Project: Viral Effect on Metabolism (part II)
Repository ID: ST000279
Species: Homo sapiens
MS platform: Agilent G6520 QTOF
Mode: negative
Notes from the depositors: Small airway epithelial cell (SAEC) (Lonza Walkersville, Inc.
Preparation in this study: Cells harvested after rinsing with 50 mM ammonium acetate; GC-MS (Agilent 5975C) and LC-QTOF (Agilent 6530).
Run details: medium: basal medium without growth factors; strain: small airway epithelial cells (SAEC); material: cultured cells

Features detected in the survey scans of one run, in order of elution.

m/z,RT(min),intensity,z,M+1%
511.278,13.93,1.4e3,-,-
497.272,13.93,1.1e3,-,-
637.345,13.93,1.1e3,-,-
364.234,13.94,1.6e3,-,-
222.889,13.94,1.3e3,-,-
134.972,13.94,1.3e3,-,-
297.104,13.96,1.9e3,-,-
380.976,13.96,1.7e3,-,-
414.253,13.96,1.5e3,-,-
304.169,13.98,1.9e3,-,-
236.862,13.98,1.7e3,-,-
313.077,13.98,1.4e3,-,-
176.981,13.98,1.2e3,-,-
156.949,13.98,1.1e3,-,-
488.962,13.99,2.1e3,-,-
291.101,13.99,1.9e3,-,-
132.997,13.99,1.5e3,-,-
145.059,13.99,1.3e3,-,-
463.290,14.01,2.1e3,-,-
312.060,14.01,1.9e3,-,-
337.233,14.01,1.1e3,-,-
296.086,14.03,2.7e3,-,-
591.335,14.03,1.8e3,-,-
255.025,14.03,1.7e3,-,-
258.921,14.03,1.6e3,-,-
503.284,14.03,1.3e3,-,-
605.997,14.06,1.1e3,-,-
391.248,14.08,1.8e3,-,-
418.253,14.08,1.5e3,-,-
474.272,14.08,1.3e3,-,-
310.877,14.11,1.7e3,-,-
345.088,14.11,1.3e3,-,-
326.851,14.13,1.4e3,-,-
531.292,14.13,1.1e3,-,-
318.148,14.13,1.1e3,-,-
495.273,14.14,1.2e3,-,-
154.915,14.16,3.1e3,-,-
511.273,14.18,1.3e3,-,-
490.292,14.18,1.2e3,-,-
281.248,14.18,1.2e3,-,-
459.310,14.19,3.8e3,-,-
289.116,14.19,2.1e3,-,-
275.106,14.19,2.0e3,-,-
474.279,14.21,1.3e3,-,-
339.034,14.21,1.3e3,-,-
565.318,14.21,1.1e3,-,-
174.059,14.23,2.4e3,-,-
365.237,14.23,1.5e3,-,-
210.915,14.23,1.2e3,-,-
209.069,14.24,2.0e3,-,-
404.232,14.24,1.2e3,-,-
446.256,14.24,1.1e3,-,-
489.281,14.26,3.2e3,-,-
230.991,14.26,1.5e3,-,-
271.080,14.26,1.2e3,-,-
265.148,14.26,1.2e3,-,-
417.270,14.28,2.0e3,-,-
447.273,14.29,3.6e3,-,-
281.248,14.29,3.0e3,-,-
253.216,14.29,2.9e3,-,-
241.217,14.29,2.7e3,-,-
227.201,14.29,2.5e3,-,-
488.281,14.29,2.1e3,-,-
291.101,14.29,1.9e3,-,-
940.000,14.29,1.6e3,-,-
311.167,14.29,1.6e3,-,-
347.210,14.29,1.6e3,-,-
347.009,14.29,1.2e3,-,-
342.825,14.29,1.2e3,-,-
337.234,14.31,2.0e3,-,-
375.182,14.31,1.1e3,-,-
60.994,14.33,1.7e3,-,-
503.274,14.33,1.4e3,-,-
475.299,14.34,1.8e3,-,-
205.053,14.34,1.6e3,-,-
463.283,14.36,1.9e3,-,-
205.055,14.36,1.6e3,-,-
260.880,14.36,1.4e3,-,-
472.259,14.38,1.4e3,-,-
497.275,14.38,1.3e3,-,-
388.131,14.38,1.2e3,-,-
445.275,14.38,1.1e3,-,-
476.332,14.39,2.4e3,-,-
607.383,14.41,3.0e3,-,-
583.344,14.41,1.3e3,-,-
637.347,14.41,1.1e3,-,-
432.264,14.43,1.9e3,-,-
513.285,14.43,1.5e3,-,-
450.310,14.43,1.5e3,-,-
418.251,14.43,1.4e3,-,-
460.306,14.44,1.5e3,-,-
263.106,14.46,1.4e3,-,-
957.970,14.48,1.5e3,-,-
446.250,14.48,1.2e3,-,-
997.010,14.48,1.2e3,-,-
119.136,14.48,1.2e3,-,-
807.990,14.48,1.1e3,-,-
471.263,14.49,1.4e3,-,-
235.183,14.49,1.2e3,-,-
351.097,14.49,1.1e3,-,-
263.040,14.51,1.7e3,-,-
417.268,14.53,1.7e3,-,-
180.992,14.53,1.7e3,-,-
511.267,14.53,1.2e3,-,-
431.263,14.53,1.1e3,-,-
365.236,14.54,1.5e3,-,-
663.353,14.54,1.3e3,-,-
192.069,14.56,1.8e3,-,-
474.272,14.56,1.5e3,-,-
334.144,14.56,1.3e3,-,-
662.372,14.56,1.1e3,-,-
448.270,14.58,1.8e3,-,-
271.025,14.58,1.5e3,-,-
444.246,14.58,1.3e3,-,-
462.273,14.58,1.3e3,-,-
460.297,14.58,1.2e3,-,-
503.278,14.59,1.5e3,-,-
195.036,14.59,1.3e3,-,-
514.299,14.61,2.7e3,-,-
488.283,14.61,1.8e3,-,-
425.953,14.61,1.5e3,-,-
472.249,14.61,1.2e3,-,-
635.357,14.63,1.5e3,-,-
145.061,14.66,2.5e3,-,-
368.011,14.66,2.1e3,-,-
733.035,14.68,1.6e3,-,-
304.058,14.68,1.2e3,-,-
679.103,14.69,2.9e3,1,38
403.971,14.69,2.6e3,1,20
238.083,14.69,2.4e3,-,-
197.052,14.69,1.9e3,-,-
141.064,14.69,1.6e3,-,-
310.071,14.69,1.4e3,-,-
185.057,14.69,1.1e3,-,-
210.088,14.71,2.9e3,-,-
179.045,14.71,1.9e3,-,-
1002.164,14.71,1.7e3,1,41
184.108,14.71,1.6e3,-,-
230.987,14.71,1.5e3,-,-
198.088,14.71,1.5e3,-,-
986.190,14.71,1.1e3,-,-
260.088,14.73,3.9e3,-,-
160.007,14.73,3.3e3,-,-
689.069,14.73,2.7e3,1,33
613.160,14.73,1.9e3,1,34
146.046,14.73,1.8e3,-,-
167.046,14.73,1.7e3,-,-
262.084,14.73,1.6e3,-,-
717.060,14.73,1.6e3,1,37
199.075,14.73,1.2e3,-,-
409.976,14.73,1.1e3,-,-
711.052,14.74,2.7e3,-,-
964.208,14.74,1.5e3,1,38
153.068,14.74,1.5e3,-,-
181.060,14.74,1.4e3,-,-
388.981,14.74,1.4e3,-,-
320.027,14.74,1.1e3,-,-
409.980,14.74,1.1e3,-,-
197.055,14.76,2.2e3,-,-
127.053,14.76,1.3e3,-,-
253.070,14.76,1.2e3,-,-
538.957,14.76,1.2e3,-,-
155.082,14.78,1.8e3,-,-
143.107,14.79,1.7e3,-,-
372.021,14.81,3.0e3,-,-
380.976,14.81,1.8e3,-,-
379.091,14.81,1.3e3,-,-
488.964,14.83,1.7e3,-,-
388.131,14.83,1.1e3,-,-
503.278,14.84,1.3e3,-,-
420.248,14.86,1.1e3,-,-
271.084,14.88,1.5e3,-,-
517.283,14.88,1.5e3,-,-
533.254,14.88,1.2e3,-,-
274.058,14.89,1.4e3,-,-
474.271,14.89,1.2e3,-,-
663.360,14.89,1.2e3,-,-
471.266,14.91,1.4e3,-,-
516.286,14.91,1.1e3,-,-
61.989,14.93,1.7e3,-,-
230.991,14.93,1.5e3,-,-
463.283,14.94,1.8e3,-,-
262.078,14.94,1.5e3,-,-
413.155,14.94,1.2e3,-,-
501.269,14.94,1.2e3,-,-
173.034,14.96,3.9e3,-,-
206.072,14.96,2.5e3,-,-
258.921,14.98,1.7e3,-,-
339.032,14.98,1.4e3,-,-
565.317,14.98,1.2e3,-,-
276.222,14.98,1.1e3,-,-
652.163,14.98,1.1e3,-,-
409.277,14.98,1.1e3,-,-
263.037,14.99,1.8e3,-,-
635.360,14.99,1.5e3,-,-
450.313,14.99,1.4e3,-,-
462.281,14.99,1.3e3,-,-
379.094,14.99,1.3e3,-,-
797.396,14.99,1.3e3,1,41
263.105,14.99,1.1e3,-,-
232.924,15.01,3.2e3,-,-
438.965,15.01,1.9e3,-,-
261.126,15.01,1.3e3,-,-
271.079,15.01,1.2e3,-,-
423.028,15.01,1.1e3,-,-
330.982,15.03,1.9e3,-,-
325.019,15.03,1.8e3,-,-
513.285,15.03,1.3e3,-,-
383.112,15.03,1.1e3,-,-
188.939,15.04,3.8e3,-,-
227.201,15.04,1.9e3,-,-
202.055,15.06,2.8e3,-,-
515.293,15.06,1.7e3,-,-
430.247,15.06,1.1e3,-,-
463.278,15.09,2.0e3,-,-
472.255,15.09,1.5e3,-,-
460.304,15.09,1.4e3,-,-
347.211,15.09,1.4e3,-,-
244.906,15.09,1.4e3,-,-
497.275,15.09,1.2e3,-,-
375.178,15.09,1.2e3,-,-
621.354,15.09,1.2e3,-,-
280.984,15.11,1.8e3,-,-
274.054,15.13,1.8e3,-,-
271.022,15.13,1.8e3,-,-
475.299,15.13,1.6e3,-,-
271.081,15.13,1.3e3,-,-
474.271,15.13,1.2e3,-,-
423.274,15.13,1.2e3,-,-
511.277,15.13,1.1e3,-,-
388.971,15.14,2.0e3,-,-
262.077,15.14,1.6e3,-,-
260.106,15.16,2.6e3,-,-
360.066,15.16,1.6e3,-,-
260.108,15.18,3.3e3,-,-
461.287,15.18,2.1e3,-,-
347.212,15.18,1.3e3,-,-
445.276,15.18,1.3e3,-,-
365.231,15.19,1.9e3,-,-
230.993,15.19,1.6e3,-,-
230.988,15.21,1.6e3,-,-
235.181,15.21,1.5e3,-,-
608.382,15.21,1.4e3,-,-
210.914,15.21,1.2e3,-,-
271.017,15.23,1.4e3,-,-
477.330,15.23,1.4e3,-,-
309.087,15.23,1.1e3,-,-
249.020,15.24,3.9e3,-,-
473.283,15.24,3.0e3,-,-
755.455,15.24,1.1e3,1,45
338.972,15.24,1.1e3,-,-
304.173,15.26,1.7e3,-,-
180.992,15.26,1.4e3,-,-
245.110,15.26,1.2e3,-,-
517.290,15.26,1.2e3,-,-
231.096,15.28,1.6e3,-,-
351.092,15.28,1.6e3,-,-
445.286,15.28,1.2e3,-,-
261.126,15.28,1.2e3,-,-
203.064,15.28,1.2e3,-,-
351.013,15.29,3.5e3,-,-
471.269,15.29,1.3e3,-,-
334.143,15.29,1.2e3,-,-
271.077,15.29,1.1e3,-,-
351.011,15.31,3.2e3,-,-
313.051,15.31,2.2e3,-,-
196.994,15.31,2.1e3,-,-
474.273,15.33,1.3e3,-,-
253.070,15.34,1.8e3,-,-
366.986,15.34,1.5e3,-,-
490.284,15.34,1.1e3,-,-
463.286,15.36,2.0e3,-,-
609.352,15.36,1.9e3,-,-
132.997,15.36,1.8e3,-,-
189.059,15.36,1.7e3,-,-
274.054,15.36,1.5e3,-,-
174.957,15.38,1.9e3,-,-
255.029,15.38,1.4e3,-,-
583.345,15.38,1.4e3,-,-
293.113,15.38,1.2e3,-,-
210.917,15.38,1.1e3,-,-
344.018,15.39,2.3e3,-,-
471.263,15.39,1.4e3,-,-
210.032,15.39,1.4e3,-,-
582.369,15.41,2.4e3,-,-
608.388,15.41,1.1e3,-,-
275.105,15.43,1.7e3,-,-
211.058,15.43,1.7e3,-,-
130.052,15.43,1.5e3,-,-
330.986,15.43,1.5e3,-,-
128.035,15.43,1.2e3,-,-
474.278,15.43,1.1e3,-,-
325.173,15.44,1.5e3,-,-
262.076,15.44,1.5e3,-,-
210.915,15.44,1.3e3,-,-
423.276,15.44,1.2e3,-,-
272.149,15.44,1.1e3,-,-
130.993,15.51,3.2e3,-,-
187.097,15.51,2.9e3,-,-
230.992,15.51,1.3e3,-,-
613.141,15.53,3.2e3,1,28
613.138,15.54,3.3e3,1,27
145.051,15.54,1.6e3,-,-
173.082,15.56,1.7e3,-,-
255.029,15.56,1.3e3,-,-
154.992,15.58,3.6e3,-,-
300.048,15.58,2.4e3,-,-
318.261,15.58,1.2e3,-,-
249.018,15.59,3.3e3,-,-
152.046,15.61,3.3e3,-,-
236.989,15.61,1.7e3,-,-
136.983,15.61,1.5e3,-,-
170.973,15.61,1.2e3,-,-
536.066,15.63,1.1e3,-,-
190.018,15.64,3.2e3,-,-
68.051,15.64,2.7e3,-,-
211.999,15.64,2.0e3,-,-
176.982,15.68,1.4e3,-,-
154.086,15.68,1.1e3,-,-
330.981,15.69,1.1e3,-,-
365.234,15.71,1.4e3,-,-
463.291,15.73,1.7e3,-,-
583.351,15.73,1.1e3,-,-
463.283,15.74,1.4e3,1,31
230.995,15.74,1.4e3,-,-
156.964,15.74,1.1e3,-,-
489.280,15.76,2.0e3,-,-
487.281,15.76,1.7e3,-,-
650.037,15.78,3.1e3,1,25
263.036,15.78,1.7e3,-,-
307.078,15.78,1.7e3,-,-
319.044,15.78,1.5e3,-,-
488.285,15.78,1.1e3,-,-
666.011,15.79,3.4e3,1,24
563.065,15.79,2.2e3,-,-
247.052,15.81,3.7e3,-,-
193.983,15.81,2.8e3,-,-
291.097,15.81,1.4e3,-,-
287.028,15.83,1.5e3,-,-
343.017,15.83,1.1e3,-,-
784.148,15.84,1.4e3,1,44
261.127,15.84,1.3e3,-,-
535.036,15.86,3.8e3,1,18
264.040,15.86,3.7e3,-,-
145.015,15.86,3.6e3,-,-
525.070,15.86,2.7e3,-,-
624.982,15.86,2.6e3,-,-
199.001,15.86,2.2e3,-,-
531.092,15.86,1.9e3,-,-
282.024,15.86,1.6e3,-,-
522.042,15.86,1.5e3,-,-
267.046,15.86,1.4e3,-,-
171.066,15.88,2.5e3,-,-
547.052,15.88,1.7e3,-,-
78.960,15.88,1.6e3,-,-
384.990,15.88,1.2e3,-,-
609.011,15.89,2.6e3,1,25
384.985,15.89,1.5e3,-,-
519.050,15.89,1.5e3,-,-
378.969,15.89,1.1e3,-,-
138.979,15.91,3.3e3,-,-
160.962,15.91,2.1e3,-,-
363.009,15.91,1.5e3,-,-
253.071,15.91,1.4e3,-,-
356.989,15.93,1.9e3,-,-
134.972,15.93,1.1e3,-,-
118.943,15.96,3.0e3,-,-
323.041,15.96,1.5e3,-,-
156.949,15.96,1.2e3,-,-
134.917,15.98,2.3e3,-,-
220.886,15.98,1.8e3,-,-
447.061,15.99,2.3e3,-,-
583.343,15.99,1.2e3,-,-
664.116,16.01,2.1e3,1,33
304.170,16.01,1.3e3,-,-
463.035,16.01,1.3e3,-,-
247.055,16.03,3.2e3,-,-
591.330,16.03,1.1e3,-,-
489.283,16.04,2.1e3,-,-
123.035,16.06,1.4e3,-,-
417.270,16.06,1.1e3,-,-
258.923,16.08,1.7e3,-,-
210.914,16.09,1.4e3,-,-
249.018,16.11,2.9e3,-,-
275.098,16.11,1.6e3,-,-
255.026,16.11,1.3e3,-,-
424.030,16.16,1.1e3,-,-
134.047,16.18,2.7e3,-,-
345.009,16.18,1.9e3,-,-
489.275,16.19,1.6e3,-,-
715.099,16.19,1.3e3,1,34
360.982,16.19,1.2e3,-,-
276.223,16.19,1.2e3,-,-
693.117,16.21,2.6e3,1,27
405.995,16.21,2.0e3,-,-
390.018,16.21,1.8e3,-,-
210.999,16.21,1.4e3,-,-
512.081,16.24,2.2e3,1,30
534.062,16.28,2.7e3,1,36
550.035,16.28,1.2e3,-,-
